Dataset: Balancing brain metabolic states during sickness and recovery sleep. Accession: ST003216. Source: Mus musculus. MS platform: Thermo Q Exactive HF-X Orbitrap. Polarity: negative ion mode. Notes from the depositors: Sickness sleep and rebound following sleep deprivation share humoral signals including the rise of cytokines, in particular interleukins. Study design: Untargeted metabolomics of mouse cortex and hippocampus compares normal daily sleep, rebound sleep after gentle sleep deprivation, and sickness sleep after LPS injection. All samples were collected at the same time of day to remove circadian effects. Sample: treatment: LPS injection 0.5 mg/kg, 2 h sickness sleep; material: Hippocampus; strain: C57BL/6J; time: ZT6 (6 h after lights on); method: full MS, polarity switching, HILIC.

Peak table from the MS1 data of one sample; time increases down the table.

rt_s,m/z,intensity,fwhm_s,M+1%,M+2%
1170,76.9700,3.3e5,27,-,-
1171,93.0345,3.9e6,7,-,-
1172,112.0515,1.2e6,16,-,-
1172,351.3110,7.8e5,48,-,-
1172,86.9746,6.7e5,9,-,-
1172,78.9590,6.4e5,41,-,-
1172,141.0111,4.4e5,10,10,34
1173,87.0451,3.1e6,9,-,-
1173,96.9695,2.0e6,9,-,-
1173,166.9935,1.2e6,8,-,-
1173,272.8831,5.8e5,46,-,-
1174,135.9449,1.2e6,13,-,-
1176,117.9285,6.0e5,25,-,-
1178,219.1753,3.8e6,77,-,-
1178,194.9057,3.0e6,11,-,-
1178,195.9057,4.3e5,62,-,-
1179,87.0451,3.2e6,11,-,-
1179,73.0294,2.0e6,11,-,-
1179,171.1389,1.7e6,11,-,-
1183,129.0920,2.4e6,11,-,-
1183,117.9285,6.1e5,5,-,-
1185,166.0542,2.8e6,46,-,-
1185,174.0406,1.7e6,21,-,-
1185,76.9700,4.0e5,20,-,-
1186,135.9450,1.5e6,11,4,41
1186,117.9285,6.0e5,55,-,-
1188,101.0607,4.0e6,9,-,-
1188,138.0194,3.4e6,6,-,-
1188,87.0451,3.1e6,6,-,-
1188,255.2329,1.9e6,14,-,-
1189,233.8715,5.3e5,49,-,-
1191,93.0345,3.9e6,16,-,-
1191,73.0294,2.1e6,8,-,-
1191,89.0244,9.8e5,44,-,-
1192,96.9695,2.1e6,26,-,-
1192,174.0406,2.0e6,8,-,-
1195,112.0515,1.2e6,37,-,-
1196,95.9801,4.3e5,372,-,-
1199,87.0451,2.9e6,8,-,-
1200,76.9700,3.8e5,49,-,-
1202,166.9935,1.2e6,13,-,-
1203,87.0451,3.3e6,7,-,-
1204,93.0345,4.0e6,20,-,-
1204,129.0920,2.6e6,20,-,-
1204,106.0409,1.0e6,9,-,-
1206,143.1076,3.4e6,20,-,-
1206,73.0294,2.0e6,12,-,-
1209,116.9285,4.2e6,9,-,-
1210,121.0294,4.2e6,7,-,-
1210,87.0451,3.3e6,8,-,-
1210,84.0090,1.1e6,15,-,-
1210,78.9590,4.8e5,8,-,-
1211,101.0607,4.3e6,6,-,-
1211,143.1076,3.5e6,6,-,-
1211,129.0920,2.7e6,46,-,-
1211,255.2329,2.3e6,32,-,-
1211,96.9695,2.0e6,5,-,-
1211,179.0559,5.8e5,349,-,-
1212,174.9565,5.0e5,6,-,-
1212,133.0141,4.1e5,132,-,-
1215,151.0399,6.9e5,118,-,-
1216,166.9936,1.2e6,18,-,-
1217,121.0294,4.1e6,8,-,-
1220,106.0410,2.3e6,5,5,-
1220,109.0406,6.0e5,7,-,-
1224,121.0294,4.3e6,3,-,-
1224,93.0345,4.0e6,8,-,-
1225,138.0195,3.6e6,20,-,-
1225,143.1076,3.4e6,14,-,-
1225,116.9284,3.2e6,5,-,-
1225,152.0351,5.3e5,11,-,-
1226,121.0294,4.1e6,5,-,-
1229,116.9284,3.2e6,8,-,-
1229,85.0294,4.4e5,113,-,-
1232,93.0345,4.1e6,17,-,-
1232,174.0406,2.6e6,40,-,-
1232,171.1389,1.8e6,47,-,-
1233,143.1076,3.5e6,9,-,-
1237,84.0090,1.2e6,39,-,-
1237,152.0351,5.0e5,9,-,-
1238,116.9284,3.2e6,5,-,-
1238,106.0409,3.0e6,10,-,-
1238,83.0250,6.2e5,10,-,-
1239,107.0362,4.4e5,10,-,-
1239,132.0565,4.2e5,9,-,-
1239,163.0621,2.8e5,7,-,-
1240,128.0352,4.1e6,11,-,-
1241,85.0294,5.8e5,13,-,-
1242,112.0515,1.1e6,14,-,-
1246,96.9695,1.9e6,26,-,-
1246,76.9700,3.2e5,44,-,-
1247,101.0606,4.3e6,10,-,-
1247,255.2328,3.0e6,32,-,-
1247,174.0406,2.7e6,17,-,-
1247,126.0307,6.3e5,74,-,-
1248,87.0451,3.6e6,9,-,-
1248,73.0294,2.2e6,46,-,-
1248,171.1389,1.7e6,18,-,-
1248,112.0515,1.2e6,84,-,-
1249,128.0351,3.8e6,10,-,-
1249,106.0409,2.6e6,6,-,-
1250,91.0300,3.8e5,7,-,-
1253,138.0195,3.6e6,39,-,-
1253,166.9935,1.4e6,34,-,-
1254,85.0294,6.6e5,13,-,-
1255,116.9284,2.6e6,56,-,-
1255,84.0090,1.2e6,46,-,-
1257,219.1753,3.3e6,36,-,-
1257,129.0920,2.6e6,23,-,-
1257,96.9695,2.0e6,17,-,-
1258,93.0345,4.1e6,11,-,-
1258,87.0451,3.6e6,14,-,-
1258,143.1076,3.5e6,11,-,-
1258,255.2328,3.1e6,11,-,-
1258,174.0406,2.7e6,23,-,-
1258,171.1389,1.8e6,13,-,-
1260,128.0352,3.8e6,13,-,-
1261,73.0294,2.2e6,16,-,-
1268,121.0294,4.3e6,6,-,-
1269,143.1076,3.4e6,10,-,-
1269,255.2329,3.1e6,10,-,-
1270,121.0294,4.0e6,10,-,-
1270,128.0352,3.3e6,10,-,-
1272,93.0345,3.9e6,5,-,-
1272,138.0196,3.6e6,10,-,-
1272,73.0295,2.1e6,7,-,-
1274,96.9695,1.9e6,11,-,-
1276,83.0250,1.2e6,30,-,-
1276,85.0294,7.4e5,22,-,-
1277,166.9935,1.4e6,17,-,-
1278,138.0195,3.5e6,16,-,-
1278,73.0294,2.3e6,5,-,-
1278,93.0012,8.5e5,36,-,-
1280,87.0451,3.7e6,15,-,-
1280,199.1702,1.1e6,551,-,-
1281,93.0345,3.9e6,13,-,-
1281,128.0352,3.2e6,7,-,-
1281,129.0920,2.5e6,16,-,-
1282,143.1076,3.5e6,13,-,-
1282,171.1389,1.7e6,23,-,-
1282,109.0406,1.3e6,13,6,-
1282,91.0300,8.3e5,7,-,-
1282,107.0362,7.8e5,7,-,-
1282,132.0565,6.2e5,7,-,-
1282,101.0243,6.1e5,248,-,-
1282,120.0566,4.8e5,7,-,-
1282,163.0624,4.6e5,8,-,-
1282,136.0514,4.3e5,8,-,-
1282,82.0410,4.2e5,8,-,-
1282,148.0515,4.2e5,7,-,-
1282,145.0518,4.0e5,5,-,-
1282,111.0563,3.4e5,21,-,-
1282,105.0457,3.4e5,5,-,-
1282,133.0518,3.3e5,7,-,-
1282,150.0671,3.1e5,7,-,-
1282,130.0408,3.0e5,7,-,-
1282,134.0358,2.9e5,8,-,-
1282,121.0518,2.8e5,7,-,-
1284,112.9855,1.1e6,141,-,-
1288,107.0362,7.8e5,8,-,-
1288,85.0294,7.7e5,28,-,-
1288,83.0250,7.4e5,10,-,-
1288,132.0566,6.3e5,8,-,-
1288,120.0566,4.8e5,8,-,-
1288,148.0515,3.9e5,8,-,-
1288,163.0623,3.7e5,8,-,-
1288,121.0518,3.4e5,8,-,-
1288,107.0443,3.3e5,8,-,-
1288,145.0519,3.3e5,9,-,-
1288,130.0409,3.2e5,5,-,-
1293,101.0608,4.2e6,5,-,-
1294,121.0294,4.1e6,16,-,-
1294,128.0352,3.0e6,13,-,-
1299,138.0195,3.4e6,15,-,-
1299,93.0012,8.0e5,30,-,-
1300,96.9695,1.8e6,17,-,-
1300,171.1389,1.8e6,47,-,-
1300,126.0307,6.5e5,69,-,-
1301,87.0451,3.6e6,14,-,-
1301,107.0362,7.8e5,5,-,-
1301,132.0566,6.2e5,5,-,-
1301,121.0518,3.2e5,5,-,-
1302,219.1753,3.0e6,33,-,-
1303,143.1076,3.4e6,14,-,-
1303,89.0244,1.3e6,83,-,-
1303,83.0250,9.5e5,7,-,-
1304,121.0293,4.3e6,16,-,-
1305,106.0409,3.8e6,5,-,-
1305,87.0451,3.6e6,6,-,-
1305,166.9935,1.1e6,10,-,-
1307,93.0345,3.8e6,9,-,-
1307,128.0352,2.9e6,16,-,-
1307,174.0406,2.5e6,29,-,-
1310,87.0450,3.6e6,14,-,-
1310,83.0250,1.1e6,11,-,-
1310,166.9935,1.1e6,5,-,-
1310,82.0410,4.5e5,8,-,-
1310,110.0358,4.4e5,6,-,-
1310,145.0518,4.0e5,5,-,-
1310,136.0515,3.7e5,5,-,-
1310,120.0566,3.5e5,5,-,-
1310,148.0515,3.2e5,14,-,-
1310,133.0518,3.0e5,5,-,-
1311,151.0399,6.7e5,83,-,-
1315,85.0294,8.0e5,16,-,-
1316,237.1243,2.3e6,127,-,-
1317,117.0192,3.9e5,378,-,-
1321,107.0362,7.2e5,5,-,-
1321,132.0565,4.9e5,5,-,-
1321,148.0515,3.5e5,5,-,-
1321,134.0358,2.8e5,5,-,-
1324,87.0451,3.6e6,14,-,-
1326,115.0399,9.7e5,230,-,-
1326,91.0300,4.8e5,3,-,-
1327,93.0345,3.9e6,28,-,-
1327,138.0195,3.5e6,19,-,-
1327,255.2328,3.1e6,14,-,-
1327,237.1243,2.2e6,14,-,-
1327,116.9284,1.4e6,18,-,-
1327,93.0012,8.2e5,85,-,-
1327,152.0352,4.9e5,100,-,-
1329,126.0307,6.2e5,170,-,-
1331,128.0352,2.7e6,18,-,-
1331,163.0622,3.4e5,5,-,-
1332,106.0409,3.4e6,5,-,-
1332,166.9935,1.3e6,22,-,-
1332,85.0294,7.7e5,39,-,-
1332,132.0565,3.9e5,5,-,-
1332,82.0410,3.6e5,5,-,-
1334,96.9695,1.8e6,25,-,-
1337,106.0409,3.3e6,5,-,-
1337,73.0295,2.2e6,31,-,-
1337,166.9936,1.1e6,30,-,-
1339,93.0345,3.8e6,10,-,-
1339,174.0406,2.4e6,6,-,-
1339,96.9695,1.8e6,26,-,-
1339,112.0515,9.4e5,14,-,-
1340,121.0293,4.3e6,6,-,-
1340,87.0451,3.7e6,14,-,-
1340,128.0352,2.6e6,33,-,-
1340,237.1243,2.2e6,55,-,-
1347,174.0406,2.3e6,28,-,-
1347,112.0515,9.2e5,30,-,-
1347,91.0300,6.4e5,14,-,-
1347,132.0566,5.2e5,10,-,-
1347,82.0410,4.2e5,8,-,-
1347,145.0518,3.4e5,8,-,-
1348,107.0362,5.8e5,16,-,-
1348,120.0566,3.3e5,14,-,-
1348,136.0515,2.9e5,8,-,-
1348,148.0515,2.9e5,8,-,-
1349,121.0294,4.2e6,6,-,-
1349,152.0352,4.7e5,7,-,-
1350,116.9284,1.3e6,139,-,-
1350,84.0090,1.1e6,57,-,-
1351,121.0294,4.3e6,7,-,-
1351,219.1753,3.0e6,33,-,-
1352,106.0410,3.6e6,9,-,-
1352,163.0621,4.2e5,7,-,-
1355,138.0195,3.7e6,37,-,-
1355,129.0920,2.7e6,68,-,-
1362,143.1076,3.4e6,31,-,-
1362,171.1389,1.7e6,55,-,-
1366,107.0362,1.8e6,5,-,-
1366,109.0406,1.6e6,5,-,-
1366,132.0566,1.2e6,5,-,-
1366,163.0623,9.8e5,5,-,-
1366,121.0518,8.6e5,5,-,-
1366,148.0515,7.2e5,5,-,-
1366,91.0301,6.7e5,5,-,-
1366,145.0519,6.6e5,5,-,-
1366,136.0515,6.0e5,3,-,-
1366,133.0518,5.8e5,5,-,-
1366,134.0359,5.8e5,5,-,-
1366,120.0566,5.3e5,5,-,-
1366,147.0675,4.7e5,6,-,-
1366,150.0671,4.6e5,5,-,-
1366,122.0358,4.6e5,5,-,-
1366,118.0410,4.3e5,5,-,-
1366,124.0514,4.2e5,5,-,-
1366,131.0362,4.1e5,5,-,-
1366,175.0624,4.0e5,6,-,-
1366,130.0409,4.0e5,5,-,-
1366,135.0675,3.9e5,9,-,-
1366,177.0780,3.6e5,5,-,-
1366,107.0443,3.6e5,5,-,-
1366,105.0457,3.6e5,5,-,-
1366,159.0676,3.4e5,9,-,-
1366,162.0672,3.0e5,5,-,-
1366,186.0783,2.9e5,7,-,-
1367,121.0294,4.4e6,13,-,-
1367,129.0920,2.6e6,33,-,-
1370,93.0345,3.7e6,5,-,-
1371,85.0294,7.5e5,8,-,-
1374,83.0250,9.0e5,25,-,-
1374,112.0515,8.3e5,17,-,-
1376,128.0352,2.5e6,10,-,-
1376,174.0406,2.2e6,11,-,-
1376,96.9695,1.7e6,21,-,-
1376,115.0399,9.8e5,91,-,-
1378,87.0451,3.7e6,23,-,-
1378,255.2329,3.0e6,45,-,-
1378,219.1753,3.0e6,11,-,-
1378,73.0294,2.2e6,14,-,-
1378,89.0244,1.4e6,73,-,-
1379,93.0345,4.0e6,17,-,-
1379,85.0294,7.6e5,26,-,-
1380,92.0216,2.9e5,134,13,-
1382,157.1232,4.4e6,25,-,-
1382,138.0195,3.6e6,19,-,-
1382,84.0090,1.1e6,22,-,-
1386,143.1075,3.4e6,21,-,-
1386,219.1752,3.1e6,10,-,-
1386,169.0981,7.3e5,105,-,-
1386,105.0556,5.9e5,57,-,-
1387,121.0294,4.2e6,10,-,-
1387,87.0450,3.6e6,22,-,-
1387,73.0294,2.1e6,10,-,-
1387,151.0399,6.7e5,56,-,-
1390,107.0361,6.6e5,7,-,-
1390,91.0300,6.0e5,5,-,-
1390,132.0565,5.9e5,6,-,-
1390,145.0518,3.7e5,5,-,-
1390,120.0565,3.6e5,6,-,-
1390,163.0623,3.4e5,7,-,-
1390,105.0457,3.2e5,5,-,-
1390,130.0408,3.1e5,5,-,-
1390,107.0442,3.1e5,5,-,-
1395,101.0607,4.4e6,8,-,-
1395,121.0293,4.2e6,9,-,-
1395,93.0344,3.7e6,8,-,-
1395,112.0515,8.6e5,25,-,-
1396,219.1752,2.9e6,26,-,-
1396,128.0351,2.4e6,9,-,-
1396,174.0405,2.0e6,9,-,-
1398,93.0344,3.6e6,3,-,-
1402,174.0406,2.1e6,14,-,-
1402,89.0243,1.4e6,78,-,-
1402,93.0012,6.9e5,13,-,-
1402,101.0243,5.8e5,18,-,-
1403,237.1243,2.2e6,31,-,-
1404,171.1389,1.6e6,29,-,-
1406,121.0294,4.4e6,16,-,-
1409,87.0451,3.6e6,9,-,-
1409,107.0363,2.8e6,5,-,-
1409,109.0406,2.4e6,5,-,-
1409,128.0352,2.4e6,14,-,-
1409,132.0566,2.0e6,5,-,-
1409,163.0623,1.4e6,5,-,-
1409,83.0251,1.2e6,6,-,-
1409,121.0519,1.1e6,5,-,-
1409,148.0516,1.0e6,5,-,-
1409,91.0301,1.0e6,6,-,-
1409,134.0359,9.2e5,5,-,-
1409,133.0519,8.9e5,3,-,-
1409,120.0566,8.7e5,5,-,-
1409,136.0515,8.7e5,3,-,-
1409,147.0675,7.9e5,6,-,-
1409,131.0362,7.2e5,7,-,-
1409,92.0254,7.2e5,6,-,-
1409,130.0409,7.1e5,3,-,-
1409,150.0672,6.5e5,5,-,-
1409,122.0359,6.2e5,5,-,-
1409,105.0458,5.9e5,5,-,-
1409,118.0410,5.9e5,5,-,-
1409,107.0443,5.3e5,9,-,-
1409,124.0515,5.0e5,5,-,-
1409,82.0410,4.8e5,7,-,-
1409,135.0676,4.7e5,6,-,-
1409,110.0359,4.5e5,6,-,-
1409,186.0783,4.5e5,6,-,-
1409,138.0671,3.1e5,5,-,-
1409,149.0467,3.1e5,7,-,-
1409,95.0250,2.9e5,5,-,-
1412,101.0607,4.4e6,13,-,-
1412,85.0294,7.7e5,14,-,-
1412,151.0399,6.6e5,57,-,-
1413,120.0565,3.9e5,7,-,-
1414,91.0300,6.0e5,8,-,-
1414,132.0565,4.2e5,6,-,-
1417,143.1076,3.4e6,68,-,-
1418,87.0451,3.5e6,10,-,-
1418,128.0352,2.2e6,6,-,-
1418,174.0406,2.0e6,18,-,-
1418,112.9854,7.8e5,53,-,-
1419,93.0344,3.8e6,10,-,-
1419,123.0215,2.9e5,8,-,-
1420,93.0012,7.0e5,34,-,-
1423,73.0294,2.2e6,31,-,-
1423,84.0090,1.2e6,47,-,-
1423,91.0300,5.6e5,6,-,-
1425,120.0565,3.6e5,7,-,-
1426,107.0362,1.2e6,7,-,-
1426,109.0405,1.1e6,10,-,-
1426,132.0565,9.1e5,7,-,-
1426,163.0623,6.3e5,7,-,-
1426,121.0518,4.9e5,7,-,-
1426,145.0518,4.6e5,8,-,-
1426,148.0515,4.4e5,8,-,-
1426,133.0518,4.3e5,7,-,-
